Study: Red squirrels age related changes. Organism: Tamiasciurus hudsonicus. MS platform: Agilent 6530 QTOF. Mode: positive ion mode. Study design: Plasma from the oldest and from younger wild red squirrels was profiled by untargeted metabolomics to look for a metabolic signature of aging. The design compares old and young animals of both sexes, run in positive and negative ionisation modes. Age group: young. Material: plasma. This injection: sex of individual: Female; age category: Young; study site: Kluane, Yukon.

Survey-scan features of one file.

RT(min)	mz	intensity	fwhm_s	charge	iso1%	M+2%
1.35	101.024	3.5e3	13	-	-	-
1.35	248.148	3.0e3	3	-	-	-
1.36	188.127	3.3e3	17	-	-	-
1.37	233.011	5.1e3	5	-	-	-
1.37	84.961	2.6e3	19	-	-	-
1.38	172.976	5.2e3	8	1	10	-
1.38	113.035	1.3e4	5	-	-	-
1.38	267.059	7.2e3	6	-	-	-
1.38	182.986	3.8e3	24	-	-	-
1.38	158.004	3.3e3	24	-	-	-
1.39	245.077	5.7e3	4	-	-	-
1.40	221.093	3.4e3	8	-	-	-
1.41	298.085	5.6e3	8	1	16	-
1.42	276.102	1.8e4	8	1	13	8
1.46	127.037	9.2e3	10	-	-	-
1.47	149.019	2.9e3	9	-	-	-
1.47	351.096	2.8e3	9	-	-	-
1.48	247.049	3.9e3	7	-	-	-
1.48	203.053	3.2e3	13	-	-	-
1.48	233.060	3.9e3	10	-	-	-
1.49	200.001	3.0e3	11	-	-	-
1.50	69.070	5.9e3	11	-	-	-
1.50	147.076	4.3e3	10	-	-	-
1.53	307.045	1.4e4	12	1	13	12
1.54	176.067	5.7e3	13	-	-	-
1.54	432.237	3.4e3	9	1	25	-
1.57	203.052	3.3e3	8	-	-	-
1.63	278.125	7.2e3	5	1	13	-
1.63	447.190	4.1e3	17	-	-	-
1.72	105.528	4.4e3	6	-	-	-
1.72	150.050	3.7e3	5	2	12	-
1.72	126.039	3.0e3	6	-	-	-
1.73	130.069	6.4e3	6	-	-	-
1.73	199.084	3.5e3	6	-	-	-
1.73	215.028	3.2e3	3	-	-	-
1.73	231.001	2.7e3	5	-	-	-
1.73	175.048	1.2e4	13	-	-	-
1.78	136.050	3.5e3	4	-	-	-
1.79	293.243	2.9e3	12	-	-	-
1.80	172.097	2.8e3	9	-	-	-
